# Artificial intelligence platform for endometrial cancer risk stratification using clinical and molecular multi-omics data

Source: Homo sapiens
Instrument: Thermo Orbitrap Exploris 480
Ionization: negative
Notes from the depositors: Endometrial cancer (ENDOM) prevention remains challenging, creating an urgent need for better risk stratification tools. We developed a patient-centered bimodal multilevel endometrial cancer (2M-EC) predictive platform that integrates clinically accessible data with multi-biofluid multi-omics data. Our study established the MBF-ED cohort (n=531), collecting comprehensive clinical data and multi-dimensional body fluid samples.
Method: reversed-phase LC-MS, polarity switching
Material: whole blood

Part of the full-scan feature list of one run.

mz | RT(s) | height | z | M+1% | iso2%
217.003 | 34 | 6.3e7 | 1 | 7 | 1
374.992 | 34 | 8.4e6 | 1 | 9 | -
359.015 | 34 | 2.2e7 | 1 | 20 | 13
501.026 | 34 | 6.6e6 | 1 | 39 | 30
343.037 | 35 | 6.8e7 | 1 | 33 | 25
301.026 | 35 | 5.7e7 | 1 | 31 | 30
236.992 | 35 | 1.1e7 | 1 | 16 | 18
485.049 | 35 | 9.8e6 | - | - | -
379.004 | 35 | 9.6e6 | 1 | 38 | -
383.029 | 36 | 7.7e6 | 1 | 35 | 33
425.040 | 36 | 7.1e6 | 1 | 36 | 36
201.025 | 36 | 1.8e8 | 1 | 11 | 15
507.043 | 36 | 1.8e7 | 1 | 40 | 30
589.046 | 36 | 8.2e6 | 1 | 41 | 37
447.034 | 37 | 8.0e7 | 1 | 23 | -
283.028 | 37 | 5.2e7 | 1 | 18 | 14
365.031 | 37 | 4.8e7 | - | - | -
305.023 | 37 | 3.5e7 | 1 | 9 | -
223.020 | 37 | 1.4e7 | - | - | -
141.017 | 38 | 1.2e8 | 1 | 5 | -
387.026 | 38 | 4.2e7 | 1 | 11 | -
469.029 | 38 | 2.6e7 | - | - | -
551.032 | 38 | 1.7e7 | - | - | -
439.032 | 38 | 1.9e7 | - | - | -
145.098 | 38 | 7.3e6 | - | - | -
291.083 | 39 | 7.6e9 | 1 | 11 | 2
247.093 | 39 | 1.8e8 | - | - | -
273.073 | 39 | 1.3e8 | - | - | -
343.995 | 39 | 1.3e8 | 1 | 12 | 3
313.053 | 39 | 1.2e8 | 1 | 15 | -
351.021 | 39 | 8.3e7 | 1 | 15 | 10
96.960 | 39 | 4.7e7 | - | - | -
313.065 | 40 | 8.2e8 | 1 | 11 | 2
335.047 | 40 | 3.9e8 | 1 | 10 | 2
164.011 | 40 | 3.5e8 | - | - | -
329.039 | 40 | 1.4e8 | 1 | 11 | 6
671.102 | 40 | 3.5e7 | - | - | -
693.083 | 40 | 2.8e7 | - | - | -
225.086 | 40 | 2.8e7 | - | - | -
269.075 | 40 | 2.5e7 | - | - | -
709.055 | 40 | 2.2e7 | 1 | 22 | -
731.035 | 40 | 2.2e7 | - | - | -
687.074 | 40 | 2.0e7 | - | - | -
88.040 | 40 | 8.1e6 | - | - | -
241.059 | 40 | 7.8e6 | - | - | -
357.029 | 40 | 8.6e7 | 1 | 12 | -
351.011 | 40 | 7.7e7 | 1 | 13 | 10
373.003 | 40 | 3.2e7 | - | - | -
96.970 | 40 | 3.0e7 | - | - | -
329.030 | 40 | 2.6e7 | - | - | -
433.014 | 40 | 1.4e7 | 1 | 16 | -
366.985 | 40 | 1.2e7 | - | - | -
747.008 | 40 | 1.2e7 | - | - | -
408.969 | 41 | 1.2e7 | - | - | -
488.920 | 41 | 8.1e6 | - | - | -
466.928 | 41 | 7.0e6 | - | - | -
92.928 | 42 | 2.6e8 | - | - | -
94.925 | 42 | 1.8e8 | - | - | -
96.922 | 42 | 2.9e7 | - | - | -
89.024 | 42 | 1.5e7 | - | - | -
284.775 | 42 | 1.4e7 | - | - | -
210.842 | 42 | 1.4e7 | - | - | -
108.902 | 42 | 1.2e7 | - | - | -
286.772 | 42 | 1.0e7 | - | - | -
208.845 | 42 | 9.8e6 | - | - | -
282.778 | 42 | 8.3e6 | - | - | -
110.899 | 42 | 8.0e6 | - | - | -
152.884 | 42 | 7.0e6 | - | - | -
150.887 | 42 | 6.6e6 | - | - | -
116.972 | 42 | 3.4e7 | 1 | 2 | 35
292.845 | 42 | 1.4e7 | - | - | -
290.848 | 42 | 1.1e7 | - | - | -
145.062 | 42 | 9.0e6 | - | - | -
314.893 | 42 | 8.1e6 | - | - | -
124.007 | 42 | 7.3e6 | - | - | -
308.819 | 42 | 7.1e6 | - | - | -
294.842 | 42 | 6.9e6 | - | - | -
215.033 | 43 | 7.7e7 | 1 | 7 | 33
141.017 | 43 | 3.2e7 | 1 | 4 | -
316.890 | 43 | 7.3e6 | - | - | -
171.027 | 44 | 3.6e7 | 1 | 6 | -
269.088 | 44 | 2.6e7 | 1 | 12 | 3
146.983 | 45 | 7.4e7 | 1 | 3 | 34
201.038 | 46 | 1.6e8 | 1 | 7 | 1
87.009 | 46 | 3.1e7 | - | - | -
199.022 | 46 | 1.3e7 | 1 | 7 | -
145.038 | 47 | 1.0e7 | - | - | -
128.035 | 48 | 3.0e7 | 1 | 6 | -
116.072 | 48 | 1.5e7 | - | - | -
90.028 | 48 | 5.0e7 | 1 | 2 | -
89.024 | 49 | 2.2e9 | 1 | 3 | 1
87.009 | 49 | 2.4e7 | 1 | 4 | 8
187.042 | 49 | 9.5e6 | - | - | -
167.021 | 50 | 6.0e8 | 1 | 6 | 1
224.980 | 50 | 1.3e7 | - | - | -
124.015 | 50 | 1.3e7 | - | - | -
135.031 | 50 | 1.1e7 | - | - | -
347.040 | 50 | 9.1e6 | - | - | -
243.062 | 50 | 8.8e6 | - | - | -
168.018 | 50 | 8.2e6 | - | - | -
112.986 | 51 | 3.6e8 | 1 | 2 | 1
191.020 | 51 | 2.0e7 | 1 | 6 | -
96.970 | 51 | 1.5e7 | - | - | -
89.028 | 51 | 1.3e7 | - | - | -
605.156 | 51 | 6.9e6 | 1 | 25 | -
248.960 | 52 | 6.1e7 | 1 | 5 | -
90.028 | 52 | 5.9e7 | - | - | -
117.019 | 52 | 2.4e7 | - | - | -
649.120 | 52 | 1.4e7 | 1 | 25 | -
627.138 | 52 | 1.3e7 | 1 | 27 | -
671.102 | 52 | 1.0e7 | 1 | 21 | -
152.978 | 52 | 9.9e6 | - | - | -
693.083 | 52 | 7.7e6 | - | - | -
731.038 | 52 | 6.6e6 | - | - | -
103.040 | 52 | 1.6e8 | 1 | 4 | 1
247.093 | 52 | 2.3e7 | 1 | 10 | -
273.073 | 52 | 1.6e7 | 1 | 11 | -
709.057 | 52 | 6.6e6 | - | - | -
291.083 | 53 | 9.9e8 | 1 | 11 | 2
313.065 | 53 | 1.5e8 | 1 | 11 | 2
373.003 | 53 | 2.0e7 | 1 | 12 | -
96.960 | 53 | 2.0e7 | - | - | -
215.054 | 53 | 1.5e7 | 1 | 11 | -
224.999 | 54 | 3.6e7 | 1 | 6 | -
96.970 | 54 | 2.0e7 | - | - | -
115.040 | 54 | 1.8e7 | - | - | -
78.959 | 54 | 1.3e7 | - | - | -
144.067 | 54 | 7.9e6 | - | - | -
351.022 | 54 | 2.7e7 | 1 | 11 | 8
329.039 | 54 | 2.2e7 | - | - | -
426.022 | 54 | 7.2e6 | - | - | -
335.047 | 55 | 8.8e7 | 1 | 12 | -
87.009 | 55 | 6.6e6 | - | - | -
117.056 | 56 | 3.8e7 | 1 | 6 | -
229.069 | 56 | 7.5e6 | - | - | -
357.029 | 58 | 4.9e7 | - | - | -
116.972 | 58 | 6.6e6 | - | - | -
171.027 | 59 | 2.4e7 | 1 | 6 | -
164.012 | 60 | 5.6e7 | 2 | 12 | -
187.072 | 60 | 7.6e6 | 1 | 8 | -
145.038 | 61 | 1.1e8 | - | - | -
123.043 | 61 | 4.7e7 | - | - | -
145.540 | 61 | 1.2e7 | - | - | -
313.053 | 61 | 9.4e6 | 1 | 13 | 10
158.106 | 61 | 6.8e6 | - | - | -
96.960 | 62 | 1.7e7 | - | - | -
89.024 | 62 | 2.3e8 | - | - | -
439.032 | 63 | 1.0e7 | - | - | -
89.024 | 65 | 2.0e8 | - | - | -
242.101 | 65 | 8.7e6 | 1 | 10 | -
194.989 | 68 | 7.5e6 | - | - | -
212.090 | 69 | 1.4e7 | 1 | 9 | -
130.087 | 71 | 3.4e7 | 1 | 8 | -
248.960 | 71 | 1.6e7 | 1 | 6 | -
167.021 | 73 | 1.6e8 | 1 | 6 | -
141.017 | 73 | 4.9e7 | - | - | -
180.067 | 74 | 1.6e7 | 1 | 9 | -
135.031 | 78 | 1.1e7 | 1 | 6 | -
103.040 | 84 | 4.1e7 | 1 | 4 | -
215.054 | 84 | 1.1e7 | 1 | 8 | -
315.041 | 84 | 7.4e6 | - | - | -
229.069 | 84 | 6.6e6 | 1 | 9 | -
346.056 | 85 | 8.1e6 | 1 | 11 | 3
96.970 | 86 | 6.7e6 | - | - | -
243.062 | 89 | 1.0e7 | 1 | 10 | -
89.024 | 93 | 3.2e7 | - | - | -
267.073 | 95 | 9.1e6 | - | - | -
96.960 | 95 | 1.7e7 | - | - | -
115.040 | 97 | 2.2e7 | 1 | 5 | -
343.995 | 101 | 1.4e8 | - | - | -
313.053 | 101 | 7.9e6 | - | - | -
96.970 | 101 | 6.6e6 | - | - | -
341.999 | 101 | 8.7e6 | 1 | 12 | -
164.072 | 102 | 1.7e8 | 1 | 10 | -
147.045 | 102 | 1.8e7 | 1 | 10 | -
246.075 | 102 | 1.7e7 | 1 | 12 | -
351.133 | 102 | 1.6e7 | 1 | 19 | 2
306.083 | 102 | 8.3e6 | 1 | 23 | 13
222.030 | 102 | 8.0e6 | 1 | 10 | 31
344.998 | 105 | 1.5e7 | - | - | -
201.025 | 111 | 2.5e7 | - | - | -
89.024 | 115 | 1.8e7 | - | - | -
115.040 | 127 | 7.0e6 | 1 | 6 | -
89.024 | 128 | 1.4e7 | - | - | -
89.024 | 136 | 1.2e7 | - | - | -
96.960 | 143 | 7.2e6 | - | - | -
89.024 | 144 | 1.1e7 | - | - | -
89.024 | 150 | 1.0e7 | - | - | -
117.056 | 152 | 8.0e6 | 1 | 6 | -
217.003 | 166 | 3.1e7 | - | - | -
89.024 | 168 | 8.8e6 | - | - | -
89.024 | 188 | 8.7e6 | - | - | -
129.056 | 191 | 7.6e6 | - | - | -
89.024 | 193 | 9.1e6 | - | - | -
129.056 | 198 | 3.1e7 | - | - | -
89.024 | 202 | 9.8e6 | - | - | -
285.086 | 207 | 1.7e7 | 1 | 14 | 2
225.064 | 207 | 1.0e7 | 1 | 11 | -
203.082 | 208 | 3.4e8 | 1 | 12 | 1
429.154 | 208 | 3.1e7 | 1 | 23 | 4
